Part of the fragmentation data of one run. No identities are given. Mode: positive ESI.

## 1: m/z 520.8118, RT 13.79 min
82.945 | 0.367
158.964 | 0.300
168.972 | 0.140
184.887 | 0.237
190.021 | 0.242
216.887 | 0.227
216.923 | 0.454
218.918 | 0.208
226.953 | 1.000
270.974 | 0.150
288.954 | 0.222
352.895 | 0.184
354.888 | 0.145
415.059 | 0.140

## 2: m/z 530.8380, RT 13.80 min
80.947 | 0.115
90.975 | 0.215
122.021 | 0.067
158.964 | 0.136
190.921 | 0.060
200.950 | 0.069
226.952 | 1.000
255.140 | 0.067
257.138 | 0.069
294.941 | 0.062
362.925 | 0.143
395.037 | 0.069
528.392 | 0.164
528.490 | 0.090

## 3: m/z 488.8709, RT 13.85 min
80.948 | 0.348
90.975 | 0.081
150.934 | 0.098
158.968 | 0.166
164.915 | 0.098
167.926 | 0.128
216.925 | 0.628
218.919 | 0.172
226.949 | 1.000
284.812 | 0.139
420.876 | 0.095
420.908 | 0.101
423.017 | 0.084
487.328 | 0.750

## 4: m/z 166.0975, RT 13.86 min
80.950 | 0.245
83.060 | 0.061
98.074 | 0.100
99.955 | 0.057
120.961 | 0.061
123.080 | 0.192
124.086 | 0.625
125.041 | 0.046
125.081 | 0.295
148.084 | 0.092
149.092 | 0.069
166.099 | 1.000

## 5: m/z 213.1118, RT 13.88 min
112.110 | 0.056
114.088 | 0.100
140.038 | 0.033
157.013 | 0.063
213.111 | 1.000

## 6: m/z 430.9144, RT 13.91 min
90.975 | 0.502
106.952 | 0.074
135.003 | 0.085
158.964 | 0.479
187.004 | 0.108
216.920 | 0.159
226.951 | 1.000
227.952 | 0.108
232.981 | 0.085
296.952 | 0.077
300.957 | 0.085
362.931 | 0.265
428.287 | 0.177
429.292 | 0.077

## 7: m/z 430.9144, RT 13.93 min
80.950 | 0.117
90.976 | 0.213
158.070 | 0.095
158.917 | 0.055
158.965 | 0.243
226.951 | 1.000
232.991 | 0.067
294.940 | 0.168
301.007 | 0.055
324.891 | 0.073
362.934 | 0.136
428.305 | 0.136
428.976 | 0.053
429.283 | 0.099

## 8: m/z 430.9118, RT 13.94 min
90.978 | 0.070
158.964 | 0.224
167.007 | 0.067
196.865 | 0.082
216.921 | 0.053
226.951 | 1.000
260.883 | 0.047
294.940 | 0.043
296.845 | 0.043
302.139 | 0.050
346.985 | 0.042
362.925 | 0.153
428.299 | 0.058
429.328 | 0.051

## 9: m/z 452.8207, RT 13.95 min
80.947 | 0.592
90.974 | 0.303
147.004 | 0.136
158.959 | 0.368
216.887 | 0.175
216.923 | 1.000
218.868 | 0.132
218.922 | 0.324
226.947 | 0.579
230.148 | 0.127
246.966 | 0.180
252.878 | 0.145
316.976 | 0.140
360.326 | 0.154

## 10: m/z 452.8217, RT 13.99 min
90.977 | 0.505
132.992 | 0.098
135.001 | 0.101
158.970 | 0.366
190.018 | 0.167
216.923 | 1.000
218.916 | 0.146
226.064 | 0.101
226.952 | 0.345
230.986 | 0.122
233.989 | 0.108
247.971 | 0.146
314.983 | 0.098
392.178 | 0.125

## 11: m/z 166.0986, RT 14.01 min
81.040 | 0.048
99.090 | 0.030
108.079 | 0.076
109.077 | 0.086
121.967 | 0.063
124.087 | 0.744
125.070 | 0.061
125.084 | 0.119
126.073 | 0.051
149.082 | 0.069
149.101 | 0.058
166.097 | 1.000

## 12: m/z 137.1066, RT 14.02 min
80.010 | 0.500
80.948 | 0.257
96.941 | 0.314
137.109 | 1.000

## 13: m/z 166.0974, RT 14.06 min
80.953 | 0.102
82.024 | 0.078
84.041 | 0.065
96.919 | 0.083
97.077 | 0.052
124.086 | 0.337
125.071 | 0.155
126.063 | 0.045
148.082 | 0.078
149.083 | 0.062
166.100 | 1.000

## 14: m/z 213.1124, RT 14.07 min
130.086 | 0.064
134.998 | 0.079
213.114 | 1.000

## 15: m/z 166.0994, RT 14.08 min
80.950 | 0.194
110.063 | 0.118
120.965 | 0.091
123.088 | 0.091
124.087 | 0.685
125.062 | 0.099
125.085 | 0.228
166.097 | 1.000

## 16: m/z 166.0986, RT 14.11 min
80.949 | 0.048
83.057 | 0.067
107.044 | 0.052
124.057 | 0.039
124.085 | 0.592
125.081 | 0.117
148.083 | 0.091
149.063 | 0.048
166.098 | 1.000

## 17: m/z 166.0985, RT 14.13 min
80.950 | 0.074
83.061 | 0.122
97.076 | 0.086
109.063 | 0.058
124.086 | 0.145
125.076 | 0.132
148.085 | 0.147
149.083 | 0.069
150.074 | 0.043
166.098 | 1.000

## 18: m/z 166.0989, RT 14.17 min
80.945 | 0.248
81.103 | 0.068
83.062 | 0.095
84.038 | 0.108
107.058 | 0.144
124.086 | 0.662
125.070 | 0.311
147.952 | 0.081
148.085 | 0.086
150.070 | 0.158
166.099 | 1.000

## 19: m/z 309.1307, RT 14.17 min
80.949 | 0.107
90.980 | 0.122
158.962 | 0.052
172.035 | 0.089
221.926 | 0.103
242.854 | 0.085
243.104 | 0.096
293.140 | 0.096
306.923 | 0.044
307.192 | 0.074
309.129 | 1.000

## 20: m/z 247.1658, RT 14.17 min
80.947 | 0.103
82.944 | 0.093
107.050 | 0.152
124.087 | 1.000
125.089 | 0.358
148.075 | 0.118
159.092 | 0.127
165.113 | 0.103
181.979 | 0.162
185.881 | 0.093
189.099 | 0.118
208.966 | 0.118
229.118 | 0.118
247.164 | 0.774

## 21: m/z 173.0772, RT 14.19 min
130.063 | 0.111
173.077 | 1.000

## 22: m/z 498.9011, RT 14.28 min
90.977 | 0.063
125.976 | 0.063
158.966 | 0.172
162.997 | 0.094
190.020 | 0.055
216.924 | 0.135
226.916 | 0.078
226.952 | 1.000
227.955 | 0.073
362.932 | 0.305
371.887 | 0.063
379.863 | 0.059
429.046 | 0.065
479.272 | 0.057

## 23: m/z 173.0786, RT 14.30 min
130.061 | 0.301
131.067 | 0.066
173.077 | 1.000

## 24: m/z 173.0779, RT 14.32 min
90.979 | 0.115
103.998 | 0.071
130.060 | 0.342
148.976 | 0.102
173.077 | 1.000

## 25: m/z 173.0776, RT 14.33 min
113.032 | 0.047
130.059 | 0.103
173.078 | 1.000

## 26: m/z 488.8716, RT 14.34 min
90.976 | 0.570
216.925 | 1.000
218.923 | 0.215
226.950 | 0.691
258.892 | 0.141
270.991 | 0.176
284.906 | 0.137
352.897 | 0.492
362.926 | 0.176
396.043 | 0.133
420.875 | 0.137
420.906 | 0.129
445.006 | 0.168
487.324 | 0.680

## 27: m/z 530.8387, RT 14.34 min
90.975 | 0.237
158.965 | 0.161
226.952 | 1.000
227.952 | 0.054
230.988 | 0.063
307.813 | 0.054
326.875 | 0.085
344.856 | 0.061
351.164 | 0.061
362.927 | 0.061
373.979 | 0.070
404.973 | 0.057
420.223 | 0.059
528.345 | 0.072

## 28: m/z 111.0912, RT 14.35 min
88.007 | 0.063
97.011 | 0.305
106.009 | 0.130
109.020 | 0.102
111.090 | 1.000

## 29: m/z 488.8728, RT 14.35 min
80.947 | 0.187
90.975 | 0.311
158.964 | 0.278
184.889 | 0.146
216.923 | 0.364
226.952 | 1.000
252.032 | 0.096
252.869 | 0.176
282.888 | 0.102
352.900 | 0.267
353.956 | 0.107
446.979 | 0.099
486.270 | 0.160
487.320 | 0.515

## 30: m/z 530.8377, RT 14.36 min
90.976 | 0.302
147.016 | 0.065
158.961 | 0.166
159.970 | 0.090
201.015 | 0.075
206.897 | 0.073
208.891 | 0.073
226.952 | 1.000
349.156 | 0.073
360.833 | 0.083
379.803 | 0.068
394.895 | 0.073
396.856 | 0.080
529.042 | 0.068

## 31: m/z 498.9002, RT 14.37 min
90.977 | 0.320
145.937 | 0.057
158.963 | 0.403
167.007 | 0.063
190.898 | 0.059
216.920 | 0.163
226.954 | 1.000
243.026 | 0.084
253.043 | 0.059
294.924 | 0.084
296.873 | 0.112
362.924 | 0.134
410.815 | 0.073
418.994 | 0.071

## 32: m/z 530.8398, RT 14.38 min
90.976 | 0.231
107.970 | 0.048
132.991 | 0.055
135.003 | 0.046
158.965 | 0.286
163.001 | 0.067
200.952 | 0.051
216.919 | 0.055
226.952 | 1.000
294.948 | 0.042
298.976 | 0.103
361.827 | 0.048
362.920 | 0.164
395.806 | 0.051

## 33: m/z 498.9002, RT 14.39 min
80.946 | 0.104
90.974 | 0.123
158.965 | 0.475
163.001 | 0.085
226.953 | 1.000
228.016 | 0.077
290.942 | 0.077
294.942 | 0.133
298.987 | 0.093
306.907 | 0.093
362.926 | 0.611
372.980 | 0.080
430.912 | 0.203
496.971 | 0.080

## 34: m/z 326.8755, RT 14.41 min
90.976 | 1.000
148.935 | 0.071
158.963 | 0.634
176.977 | 0.071
190.896 | 0.094
216.918 | 0.274
233.903 | 0.109
241.765 | 0.083
244.108 | 0.086
256.887 | 0.121
261.898 | 0.112
263.889 | 0.080
267.068 | 0.097
279.904 | 0.133

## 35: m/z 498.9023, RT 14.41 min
90.976 | 0.353
158.965 | 0.397
162.999 | 0.120
173.835 | 0.062
184.885 | 0.085
208.897 | 0.064
216.922 | 0.105
226.918 | 0.079
226.950 | 1.000
243.954 | 0.060
275.048 | 0.092
312.963 | 0.064
362.923 | 0.237
430.910 | 0.100

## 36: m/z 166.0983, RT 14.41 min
80.949 | 0.094
83.059 | 0.086
123.093 | 0.034
124.087 | 0.349
125.016 | 0.046
125.084 | 0.397
148.082 | 0.174
150.067 | 0.043
150.094 | 0.034
151.098 | 0.077
166.095 | 1.000

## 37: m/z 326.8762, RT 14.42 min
90.975 | 1.000
158.963 | 0.969
201.246 | 0.101
207.128 | 0.077
216.920 | 0.116
230.892 | 0.060
241.881 | 0.075
251.909 | 0.149
261.893 | 0.060
263.894 | 0.063
267.056 | 0.118
279.911 | 0.075
281.899 | 0.075
325.032 | 0.072

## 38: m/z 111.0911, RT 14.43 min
88.004 | 0.118
97.008 | 0.309
98.009 | 0.219
109.007 | 0.171
111.090 | 1.000

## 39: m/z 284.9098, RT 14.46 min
80.948 | 0.543
82.945 | 0.135
90.978 | 0.198
116.975 | 0.086
143.126 | 0.086
148.935 | 0.083
178.066 | 0.092
216.923 | 1.000
218.920 | 0.316
226.960 | 0.101
230.881 | 0.092
246.909 | 0.078
261.900 | 0.083
283.175 | 0.167

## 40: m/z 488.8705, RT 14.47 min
82.943 | 0.166
135.002 | 0.263
158.964 | 0.197
184.890 | 0.114
216.925 | 0.903
217.918 | 0.114
226.951 | 1.000
308.039 | 0.114
319.849 | 0.111
352.897 | 0.457
354.894 | 0.214
420.878 | 0.152
486.351 | 0.232
487.327 | 0.550

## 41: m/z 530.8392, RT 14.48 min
90.977 | 0.089
158.964 | 0.486
162.996 | 0.077
184.889 | 0.091
200.957 | 0.097
203.067 | 0.060
206.887 | 0.065
226.951 | 1.000
270.978 | 0.058
296.875 | 0.117
298.865 | 0.079
304.821 | 0.079
362.932 | 0.161
412.928 | 0.060

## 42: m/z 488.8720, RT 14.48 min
80.948 | 0.174
90.976 | 0.279
148.933 | 0.117
150.930 | 0.226
158.965 | 0.351
216.928 | 0.355
218.924 | 0.193
226.951 | 1.000
227.952 | 0.234
352.901 | 0.234
360.785 | 0.143
420.874 | 0.238
420.914 | 0.151
487.325 | 0.215

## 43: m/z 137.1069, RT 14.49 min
96.066 | 0.085
137.108 | 1.000

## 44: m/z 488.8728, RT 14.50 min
90.975 | 0.337
158.970 | 0.175
184.891 | 0.285
184.980 | 0.120
216.923 | 0.577
218.923 | 0.426
226.951 | 1.000
227.955 | 0.144
285.119 | 0.144
352.892 | 0.265
354.898 | 0.137
362.929 | 0.148
420.888 | 0.131
487.327 | 0.375

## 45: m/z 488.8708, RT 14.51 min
90.975 | 0.194
148.930 | 0.153
158.965 | 0.240
216.923 | 0.552
218.920 | 0.250
226.953 | 1.000
252.887 | 0.163
352.894 | 0.490
353.053 | 0.132
368.097 | 0.299
372.804 | 0.125
426.141 | 0.160
486.817 | 0.128
487.324 | 0.597

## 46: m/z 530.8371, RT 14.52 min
90.978 | 0.093
158.964 | 0.158
159.975 | 0.107
199.799 | 0.050
226.950 | 1.000
262.886 | 0.060
270.980 | 0.045
291.800 | 0.043
296.863 | 0.102
338.969 | 0.045
362.931 | 0.153
378.832 | 0.055
394.880 | 0.053
487.966 | 0.052

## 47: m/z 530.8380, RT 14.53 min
80.884 | 0.039
90.979 | 0.131
107.965 | 0.061
158.966 | 0.208
190.028 | 0.039
200.950 | 0.064
216.925 | 0.043
226.951 | 1.000
244.850 | 0.039
269.880 | 0.042
352.800 | 0.041
362.924 | 0.066
420.903 | 0.041
446.659 | 0.058

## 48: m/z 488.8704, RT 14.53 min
80.947 | 0.309
90.976 | 0.530
148.940 | 0.126
158.958 | 0.244
216.922 | 1.000
218.924 | 0.291
226.953 | 0.657
254.057 | 0.130
294.918 | 0.191
352.894 | 0.270
354.903 | 0.200
362.921 | 0.148
420.889 | 0.183
487.315 | 0.370

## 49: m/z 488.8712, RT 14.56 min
82.944 | 0.203
90.977 | 0.228
158.966 | 0.206
206.897 | 0.203
216.926 | 0.712
218.918 | 0.114
226.950 | 1.000
352.897 | 0.473
354.794 | 0.117
362.930 | 0.210
378.825 | 0.178
420.885 | 0.135
422.888 | 0.157
487.314 | 0.192

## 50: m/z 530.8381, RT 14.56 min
90.977 | 0.152
107.970 | 0.093
132.990 | 0.105
158.964 | 0.530
190.020 | 0.063
226.916 | 0.072
226.952 | 1.000
318.134 | 0.063
324.987 | 0.072
362.924 | 0.255
397.119 | 0.065
461.057 | 0.072
464.829 | 0.070
483.040 | 0.093

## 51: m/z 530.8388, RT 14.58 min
90.976 | 0.374
107.967 | 0.118
156.009 | 0.063
158.965 | 0.620
162.994 | 0.089
200.948 | 0.053
226.950 | 1.000
250.868 | 0.063
256.977 | 0.065
258.909 | 0.055
313.877 | 0.068
362.924 | 0.141
391.910 | 0.059
472.155 | 0.053

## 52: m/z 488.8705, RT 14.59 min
80.949 | 0.143
90.976 | 0.518
158.963 | 0.448
162.999 | 0.175
185.890 | 0.140
216.922 | 0.874
218.920 | 0.147
226.902 | 0.119
226.950 | 1.000
285.812 | 0.164
352.799 | 0.161
352.901 | 0.434
420.884 | 0.171
487.324 | 0.409

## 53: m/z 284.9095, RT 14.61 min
80.947 | 0.265
82.949 | 0.119
90.977 | 0.388
133.983 | 0.087
149.085 | 0.105
158.089 | 0.110
158.962 | 0.087
216.922 | 1.000
218.922 | 0.237
225.003 | 0.105
233.899 | 0.329
238.880 | 0.100
255.972 | 0.091
265.222 | 0.123

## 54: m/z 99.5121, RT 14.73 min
74.937 | 0.063
78.898 | 0.043
79.000 | 0.118
88.004 | 0.639
88.094 | 0.029
91.989 | 0.031
92.949 | 0.045
93.996 | 0.028
96.007 | 0.060
96.072 | 0.042
96.899 | 0.037
97.009 | 1.000
97.091 | 0.029
98.007 | 0.096

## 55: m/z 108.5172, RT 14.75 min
88.002 | 0.080
91.905 | 0.071
96.008 | 0.097
97.007 | 0.265
97.947 | 0.086
98.013 | 1.000
106.016 | 0.106

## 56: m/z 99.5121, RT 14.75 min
79.002 | 0.057
83.997 | 0.097
87.006 | 0.156
87.916 | 0.048
88.004 | 0.579
88.089 | 0.046
89.002 | 0.162
89.994 | 0.060
90.945 | 0.034
92.945 | 0.048
95.061 | 0.071
97.009 | 1.000
98.007 | 0.099

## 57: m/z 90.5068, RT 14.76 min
79.000 | 0.161
87.005 | 0.171
88.003 | 1.000
89.005 | 0.130

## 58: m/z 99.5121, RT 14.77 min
78.998 | 0.061
88.004 | 0.546
89.006 | 0.041
96.010 | 0.045
97.009 | 1.000
98.006 | 0.074

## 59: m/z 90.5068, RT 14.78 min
77.998 | 0.046
79.001 | 0.068
79.018 | 0.025
83.991 | 0.027
87.004 | 0.508
87.965 | 0.022
88.004 | 1.000
88.022 | 0.177
88.101 | 0.023
89.002 | 0.112

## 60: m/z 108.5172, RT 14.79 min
77.998 | 0.066
80.938 | 0.039
82.996 | 0.045
86.007 | 0.277
87.003 | 0.327
88.005 | 0.175
88.997 | 0.045
90.900 | 0.038
96.008 | 0.295
97.009 | 0.088
98.013 | 1.000
99.009 | 0.055
105.013 | 0.111
106.012 | 0.164

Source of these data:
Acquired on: maXis
Study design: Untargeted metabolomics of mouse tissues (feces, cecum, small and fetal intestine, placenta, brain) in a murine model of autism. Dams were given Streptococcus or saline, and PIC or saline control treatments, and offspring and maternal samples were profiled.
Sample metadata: run type: pooled QC
Project: CalTech murine model autism study
